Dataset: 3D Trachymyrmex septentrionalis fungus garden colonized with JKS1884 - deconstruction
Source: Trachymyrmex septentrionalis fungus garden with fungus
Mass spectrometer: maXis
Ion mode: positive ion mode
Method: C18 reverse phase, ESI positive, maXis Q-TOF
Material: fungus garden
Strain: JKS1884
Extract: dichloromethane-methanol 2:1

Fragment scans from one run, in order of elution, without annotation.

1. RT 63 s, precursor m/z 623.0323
+++ [over 40%]	540.0057 623.0309
++ [10 to 40%]	331.9529 393.9691 413.9758 415.9735 455.9868 475.9925 477.9884 541.0070 558.0160
+ [up to 10%]	269.9369 287.9465 289.9411 291.9378 329.9594 333.9489 351.9597 353.9566 395.9661 457.9821 478.9902 559.0157

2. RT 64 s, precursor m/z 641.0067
+++ [over 40%]	602.0195
++ [10 to 40%]	603.0303 640.9980
+ [up to 10%]	227.0564 295.9362 309.9615 333.0100 531.1182 540.0017 601.9302

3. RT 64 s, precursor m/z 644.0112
+++ [over 40%]	602.0245 644.0101
++ [10 to 40%]	603.0302
+ [up to 10%]	225.0129 227.9573 229.0161 248.0772 266.9242 291.9943 311.1266 329.0016 338.0603 345.1216 351.9621 359.9696 400.9142 435.0621 435.9887 455.9821 537.3436 546.9912 564.5005 581.8307 582.0167 597.9557 604.9415 637.9797 639.9539

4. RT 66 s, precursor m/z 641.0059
+++ [over 40%]	602.0259
+ [up to 10%]	158.9636 185.0882 320.9880 329.9800 335.3481 358.0471 371.9694 386.9715 389.0843 402.0949 435.9691 459.4934 520.0068 530.5911 539.8075 539.9988 582.0203 603.0181 622.0544 637.9799

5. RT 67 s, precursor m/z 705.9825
+++ [over 40%]	644.0172 705.9795
++ [10 to 40%]	582.0151 602.0259 645.0072 685.9844
+ [up to 10%]	102.9729 149.0603 228.9328 239.0860 255.0338 300.9662 320.2264 333.9518 337.2027 392.9741 398.0872 445.0489 479.9961 509.9702 539.9639 545.0225 583.0233 601.9548 603.0309 622.0209 683.9976

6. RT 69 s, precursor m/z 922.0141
+++ [over 40%]	922.0166
++ [10 to 40%]	622.0237
+ [up to 10%]	191.0284 215.1250 301.0845 303.1193 305.2424 308.1270 341.1135 521.9121 549.0941 579.9941 638.1832 644.0003 729.0408 733.7732

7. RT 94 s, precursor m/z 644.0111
+++ [over 40%]	602.0237 644.0082
++ [10 to 40%]	582.0086 603.0217
+ [up to 10%]	136.0838 159.1184 263.0241 270.9945 333.9968 369.2432 455.9790 456.9756 480.9817 496.0300 510.1452 517.9923 521.0188 540.0144 555.5373 557.9881 562.0185 565.1786 582.0481 617.9396

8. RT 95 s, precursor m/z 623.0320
+++ [over 40%]	540.0060 623.0319
++ [10 to 40%]	331.9537 393.9706 413.9764 415.9713 455.9879 475.9934 477.9896 541.0085 558.0165
+ [up to 10%]	287.9476 289.9450 290.9265 291.9380 329.9568 333.9486 351.9602 353.9555 373.9628 391.9765 395.9628 457.9809 478.9867 559.0195

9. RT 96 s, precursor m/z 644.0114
+++ [over 40%]	602.0205 644.0161
++ [10 to 40%]	331.9406 518.0078 582.0275 601.9667 603.0051
+ [up to 10%]	125.0010 168.0020 257.0741 281.9490 290.9425 300.9865 311.0062 313.8636 331.2174 378.9782 473.9915 474.9039 499.9976 540.0084 562.0101 592.0223 604.0402 625.3212 631.0095 639.9916 641.0326

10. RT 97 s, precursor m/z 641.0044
+++ [over 40%]	602.0249
++ [10 to 40%]	603.0306 641.0058
+ [up to 10%]	326.0857 345.1299 350.9401 372.9547 479.9746 518.0037 541.0100 582.0137 601.0378 604.0149 615.9770 623.0174 637.9688

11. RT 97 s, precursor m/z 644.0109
+++ [over 40%]	602.0195 644.0135
++ [10 to 40%]	518.0005 562.0233 582.0174 603.0213 604.0206
+ [up to 10%]	204.9700 252.9198 252.9739 262.9437 271.1049 284.9409 290.0105 343.9235 368.0010 438.9975 477.9914 502.9863 519.9902 538.0001 583.0081 597.9087 617.9646 622.0349 637.9730 641.0012

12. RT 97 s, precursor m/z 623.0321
+++ [over 40%]	540.0052 623.0318
++ [10 to 40%]	331.9531 393.9691 413.9754 415.9719 455.9874 475.9941 477.9890 541.0085 558.0172
+ [up to 10%]	269.9383 289.9438 290.9263 329.9574 351.9597 353.9543 395.9662 457.9824 478.9908 559.0196

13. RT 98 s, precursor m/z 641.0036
+++ [over 40%]	602.0239
++ [10 to 40%]	603.0320 641.0002
+ [up to 10%]	151.0284 212.9148 258.1066 284.8649 294.1808 300.9976 310.9891 335.2132 363.0783 365.1265 455.9945 477.9892 523.0737 537.1373 540.0047 582.0151 622.0302 631.5135

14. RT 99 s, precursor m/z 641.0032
+++ [over 40%]	602.0251
++ [10 to 40%]	603.0209
+ [up to 10%]	167.9962 289.0788 331.2116 331.9378 456.4970 466.9045 520.0177 540.0009 582.0100 604.0319 621.2039 631.0034

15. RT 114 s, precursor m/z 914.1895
+++ [over 40%]	293.1716
++ [10 to 40%]	291.1584 294.1790 644.0069
+ [up to 10%]	235.1066 289.1463 293.0920 295.1495 295.1863 296.1923 341.0719 458.1887 460.0400 469.0530 507.4715 543.0746 565.0251 602.0197 616.4676 622.0287 645.0122 699.7058

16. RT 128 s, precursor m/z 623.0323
+++ [over 40%]	477.9886 540.0053 623.0320
++ [10 to 40%]	331.9529 393.9700 413.9767 415.9725 455.9876 475.9930 541.0085 558.0168
+ [up to 10%]	287.9491 289.9434 290.9276 291.9394 329.9568 333.9478 351.9599 353.9532 373.9633 395.9669 457.9846 478.9850

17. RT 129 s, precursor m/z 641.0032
+++ [over 40%]	602.0194
++ [10 to 40%]	581.9995 603.0273 640.9998
+ [up to 10%]	147.9939 232.9758 253.9757 255.0662 293.0079 311.9396 330.0433 333.9521 340.1072 413.5025 479.1721 503.9481 518.0026 519.9958 538.0159 540.0117 541.9777 542.0113 582.0419 601.9279 630.9320

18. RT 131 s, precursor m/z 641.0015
+++ [over 40%]	602.0265
++ [10 to 40%]	517.9997 603.0342 637.9799 641.0026
+ [up to 10%]	253.1853 309.9561 316.1249 349.0279 371.9701 437.9712 455.9868 500.0179 504.9538 519.0156 526.0184 527.1172 537.9946 539.9865 548.3223 562.0089 570.9466 582.9930 604.0391 622.0307 638.9756

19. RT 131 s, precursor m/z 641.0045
+++ [over 40%]	602.0216
++ [10 to 40%]	603.0222 641.0082
+ [up to 10%]	271.0570 287.0146 313.1583 331.0795 363.0782 372.1466 393.9653 412.1256 426.0699 432.0428 435.9774 477.9929 481.9457 518.0010 539.9861 542.0001 582.0212 601.9397 619.9410

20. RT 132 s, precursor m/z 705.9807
+++ [over 40%]	644.0139
++ [10 to 40%]	602.0115 645.0111 705.9866
+ [up to 10%]	208.9908 359.9585 360.0891 393.9645 420.0043 476.9742 531.2098 582.0158 583.0206 596.0244 603.0157 622.0286 646.0184 657.9587 685.9947 703.9675 704.0174

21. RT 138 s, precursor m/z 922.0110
+++ [over 40%]	301.0709
++ [10 to 40%]	302.0773 922.0190
+ [up to 10%]	140.0757 241.1043 256.0759 283.0886 299.1435 301.1277 303.0757 303.1207 303.1883 310.0000 316.8926 319.0829 323.0652 348.1672 373.1879 463.9094 520.5909 538.4620 571.0823 576.5308 577.3481 584.2856 592.8383 622.0323 852.7846

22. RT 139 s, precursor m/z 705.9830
+++ [over 40%]	602.0152 644.0101 705.9836
++ [10 to 40%]	582.0155 645.0134
+ [up to 10%]	165.0270 177.0088 221.0831 233.0052 290.1353 395.0756 427.0352 437.0069 454.1147 584.0020 603.0266 622.0199 665.9866 685.9758 702.3494

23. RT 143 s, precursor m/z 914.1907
+++ [over 40%]	291.1557 293.1732 644.0150
++ [10 to 40%]	292.1645 294.1733 295.0805 295.1434 295.1897
+ [up to 10%]	151.0272 209.0833 226.1436 245.1300 294.1428 301.0670 314.0977 499.0995 522.8865 580.3206 622.0181 645.0201 715.0884

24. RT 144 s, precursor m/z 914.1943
+++ [over 40%]	293.1718 295.1866 644.0073
++ [10 to 40%]	291.1553 294.1709 295.1555
+ [up to 10%]	120.9861 209.1162 235.0848 267.1114 289.0947 291.0628 292.1682 293.1424 336.2185 376.1321 475.2826 502.0701 528.0250 558.1306 570.1655 574.9623 645.0259 701.0042

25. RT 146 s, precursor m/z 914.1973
+++ [over 40%]	293.1719
++ [10 to 40%]	291.1569 644.0092
+ [up to 10%]	204.0235 236.0407 289.1824 292.1689 294.1809 295.1814 296.1918 301.0799 311.1825 333.0292 410.1222 473.4798 495.4734 507.1201 602.5303 606.1187 622.0393 645.0069 709.0004

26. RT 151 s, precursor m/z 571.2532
+++ [over 40%]	301.0733
++ [10 to 40%]	293.1733 302.0795
+ [up to 10%]	110.0648 136.0750 171.0543 178.0533 204.0487 227.0546 239.1079 277.1910 282.1115 285.0475 291.1515 292.1083 293.0941 293.1278 294.1759 295.0540 296.8864 303.0746 304.0785 308.0809 345.1043 360.9518 380.1353 549.1584 571.2565

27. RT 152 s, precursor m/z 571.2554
+++ [over 40%]	293.1702 301.0734
++ [10 to 40%]	294.1734 302.0740
+ [up to 10%]	136.0385 145.0579 159.0811 167.0557 191.0127 226.0226 228.0252 244.0973 250.1132 275.0941 289.1096 290.1414 291.1150 295.0216 295.1173 295.1459 303.0696 317.0718 319.0830 320.9672 339.1084 340.9340 364.1086 433.0535

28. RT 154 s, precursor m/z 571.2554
+++ [over 40%]	293.1707 301.0721
++ [10 to 40%]	302.0721
+ [up to 10%]	126.0359 128.0870 146.0674 153.0642 158.1195 209.0875 223.1038 247.0882 265.0550 274.1371 280.0942 283.1075 285.1586 287.0817 291.1219 291.1479 293.1358 294.1765 295.1083 295.1660 303.0695 304.0713 341.1469 379.1834 402.9547

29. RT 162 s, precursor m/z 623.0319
+++ [over 40%]	540.0057 623.0312
++ [10 to 40%]	331.9535 393.9704 413.9767 415.9714 455.9863 475.9932 477.9885 541.0085 558.0167
+ [up to 10%]	125.9922 269.9367 287.9463 289.9429 290.9272 291.9394 311.9475 329.9578 333.9488 351.9585 353.9539 373.9632 395.9653 457.9840 478.9852 559.0195

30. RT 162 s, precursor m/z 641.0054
+++ [over 40%]	602.0231
++ [10 to 40%]	582.0114 603.0189 640.9980
+ [up to 10%]	133.1015 149.1359 158.1013 162.0574 203.0729 213.1225 221.0566 291.1588 292.0726 297.1302 347.1635 351.9761 353.0880 377.1801 389.9799 397.0900 402.1549 409.1548 413.9703 421.0388 539.0049 540.0060 588.1288 603.2048

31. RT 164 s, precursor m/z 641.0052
+++ [over 40%]	602.0246
++ [10 to 40%]	310.1754 518.0026 603.0264 604.0212 640.9998
+ [up to 10%]	191.0370 232.9881 281.1279 290.0249 305.2153 331.0713 331.2302 332.0298 338.1239 356.1673 368.1637 393.0603 398.0474 403.1211 440.1736 468.1037 529.9301 557.2748 582.0170 601.9117 638.7424

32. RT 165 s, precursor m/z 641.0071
+++ [over 40%]	602.0241
++ [10 to 40%]	293.1666 333.1310 603.0260 641.0086
+ [up to 10%]	138.0588 219.1762 235.1385 251.0944 254.0968 262.1117 269.1346 283.0276 285.1372 302.1499 308.1320 369.1918 379.0834 472.1783 473.5373 495.1683 540.0069 550.7805 558.1484 582.0153 622.0236

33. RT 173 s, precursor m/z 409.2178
+++ [over 40%]	409.2190
++ [10 to 40%]	164.0337 220.0990 241.1233
+ [up to 10%]	116.0729 140.0695 151.0753 152.0800 171.0643 181.9909 184.0762 203.1149 205.0613 214.0596 231.0980 243.2086 247.0790 248.0698 259.0719 260.1324 269.1039 277.0955 277.1386 297.1180 312.0648 369.1708 391.2094 392.2055

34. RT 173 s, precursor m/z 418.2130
+++ [over 40%]	258.0867
++ [10 to 40%]	221.0821 248.1133 259.0892 261.1335 262.0832 262.1318 267.0612 376.1948 385.1646
+ [up to 10%]	112.0732 116.0737 126.0601 144.1060 202.1068 203.0637 213.1204 217.1229 220.1042 236.0816 261.0711 263.0689 276.0981 279.1252 279.1501 286.0805 413.1609 415.1847

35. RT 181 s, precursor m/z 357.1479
+++ [over 40%]	221.0801
++ [10 to 40%]	131.0845 173.1300 175.0756 189.1245 199.1122 201.1273 203.0748 203.1089 222.0819 227.1083 245.1205
+ [up to 10%]	129.0702 142.0670 149.0982 160.1263 177.0929 179.0596 204.0715 211.1474 214.0635 217.0925 217.1218 218.1265 262.1049 281.1342 304.7061 337.1945

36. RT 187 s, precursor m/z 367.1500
+++ [over 40%]	208.0617
++ [10 to 40%]	178.0508 190.0517 209.0621 218.0458
+ [up to 10%]	121.0274 135.0824 151.0402 162.0583 173.1293 185.0991 189.0888 191.0582 194.1131 201.1341 210.0700 211.1107 219.0515 220.0989 227.1401 234.1133 238.1487 253.1542 255.1361 289.1432 311.1148 325.1155 365.1580

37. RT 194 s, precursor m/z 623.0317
+++ [over 40%]	540.0048 623.0313
++ [10 to 40%]	331.9530 393.9702 413.9758 415.9723 455.9858 475.9928 477.9893 541.0065 558.0162
+ [up to 10%]	269.9354 287.9446 289.9438 290.9270 291.9363 311.9471 329.9565 333.9486 351.9590 353.9545 373.9651 391.9763 395.9663 457.9821 478.9866

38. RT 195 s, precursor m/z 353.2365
+++ [over 40%]	192.0661
++ [10 to 40%]	158.1193 193.0678 234.1136
+ [up to 10%]	114.1094 114.1269 131.0871 136.0785 159.1170 166.0500 178.0507 191.1107 194.0701 197.0958 204.0697 207.1171 215.1385 220.0598 221.0608 235.1169 249.1570 255.0987 277.1627 277.1825 291.1625 311.1174 336.1814 351.1708

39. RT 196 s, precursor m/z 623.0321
+++ [over 40%]	477.9881 540.0046 623.0319
++ [10 to 40%]	331.9537 393.9699 413.9753 415.9714 455.9867 475.9918 541.0053 558.0162
+ [up to 10%]	269.9357 274.9315 287.9468 289.9411 290.9239 291.9387 351.9591 352.9409 353.9550 373.9645 395.9650 457.9827 478.9894 559.0188

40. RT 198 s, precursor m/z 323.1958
+++ [over 40%]	128.1449
++ [10 to 40%]	114.1291 120.0828 144.0701 146.0603
+ [up to 10%]	97.0691 98.0625 100.1151 102.0550 104.0543 109.0378 121.1029 129.1468 145.0514 145.1020 158.1119 174.0910 186.1061 192.0646 193.1360 195.1168 220.0980 231.1357 237.0759 237.1189 251.0577 308.2487 321.1330

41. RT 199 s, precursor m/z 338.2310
+++ [over 40%]	100.1142 233.1642
++ [10 to 40%]	120.0826 175.1205 178.0513 185.1019 234.1120 234.1679 271.1788 288.2016
+ [up to 10%]	101.1159 105.0633 114.0918 116.0707 121.0828 135.0845 142.0936 143.0821 158.0931 213.1282 219.1415 231.1328 239.1501 245.1457 261.1570 262.1603 291.1643 319.2365

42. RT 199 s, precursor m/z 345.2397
+++ [over 40%]	114.1289
++ [10 to 40%]	120.0812 185.1057 233.1655
+ [up to 10%]	100.1160 115.1331 128.1459 130.0668 142.0818 165.0961 175.1164 184.0994 205.1233 209.1570 211.1477 217.1181 234.1694 239.1522 261.1616 267.1290 271.1756 286.1881 288.1987 289.1360 289.1902 329.1745 343.1467 343.1991

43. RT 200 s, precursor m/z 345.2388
+++ [over 40%]	114.1290
++ [10 to 40%]	120.0821 175.1189 233.1644
+ [up to 10%]	100.1142 114.0908 115.1320 121.0857 142.0864 143.0857 158.0967 176.1233 185.1027 219.1495 227.1731 234.1679 239.1478 261.1594 271.1769 288.2025 289.2098

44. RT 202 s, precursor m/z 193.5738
+++ [over 40%]	135.0439 154.0314 182.0656
++ [10 to 40%]	115.0105 119.0049 119.0844 121.0904 135.0806 141.9813 142.9842 146.0606 155.0475 156.0622 163.0396 173.1423 176.0819

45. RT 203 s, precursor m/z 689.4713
+++ [over 40%]	114.1284 689.4731
++ [10 to 40%]	175.1203 289.1916 293.1259 402.2740 515.3556
+ [up to 10%]	115.1309 185.1032 236.0569 261.1928 262.2011 271.1456 271.1786 288.2038 290.1905 294.1295 325.0408 337.1083 357.2209 374.1310 401.2893 403.2801 404.2719 420.2830 516.3632 548.3604 622.0333

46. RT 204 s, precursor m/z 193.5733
+++ [over 40%]	135.0481
++ [10 to 40%]	107.0875 108.0913 109.9056 121.0366 123.0414 145.1017 149.0617 164.0480 166.9939 167.0719 167.9817 172.9818 173.0576 174.0395 175.1095

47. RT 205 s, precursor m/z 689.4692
+++ [over 40%]	114.1289 689.4707
++ [10 to 40%]	261.1937 289.1899 293.1235 402.2774 403.2767 515.3513
+ [up to 10%]	175.1223 177.0982 185.1047 186.1613 213.1245 227.1745 278.1091 288.2057 290.1942 292.0843 321.1394 337.1150 374.2796 391.2005 416.2125 435.1671 470.3096 515.3055 516.3575 622.0381

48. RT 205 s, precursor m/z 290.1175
+++ [over 40%]	236.0562
+ [up to 10%]	119.0942 120.0828 141.0562 145.1013 147.1158 155.0046 158.0674 162.0518 163.1456 167.1335 169.1035 175.1115 185.1303 187.1154 190.0378 199.1503 202.1118 215.0254 221.0258 224.0692 228.1583 229.0825 238.0364 245.1095 271.1387 272.1322 288.1519

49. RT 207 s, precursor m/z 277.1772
+++ [over 40%]	277.1761
++ [10 to 40%]	202.1072
+ [up to 10%]	105.0772 107.0508 118.0773 128.0497 132.0822 135.1142 144.0938 145.0941 155.0901 161.1333 176.0721 183.0916 202.0805 207.0560 211.1388 214.9224 215.1432 219.0585 223.0812 238.1274 246.0520 252.0545 265.0313 271.0744 273.1180 275.1185

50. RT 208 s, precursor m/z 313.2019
+++ [over 40%]	100.1135 146.1183
++ [10 to 40%]	96.0826 190.0475 200.1434 228.1386 254.1199 268.1300 291.1112 309.1255 310.1300
+ [up to 10%]	147.1212 169.0840 172.0377 178.1568 179.1605 184.0782 186.0492 186.1279 189.0960 213.0684 226.0868 226.1170 263.1167 265.1406 311.1226 311.1781 313.2039

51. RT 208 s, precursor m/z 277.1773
+++ [over 40%]	166.0492 178.0510 277.1766
++ [10 to 40%]	234.1119
+ [up to 10%]	95.0918 135.0829 137.0219 137.0594 145.0559 149.0310 160.0056 161.1331 163.0509 171.0784 173.1019 175.1153 179.0489 187.1139 191.0836 202.1090 204.0938 206.9855 211.9915 212.1423 231.1053 233.1279 238.0064 251.0728
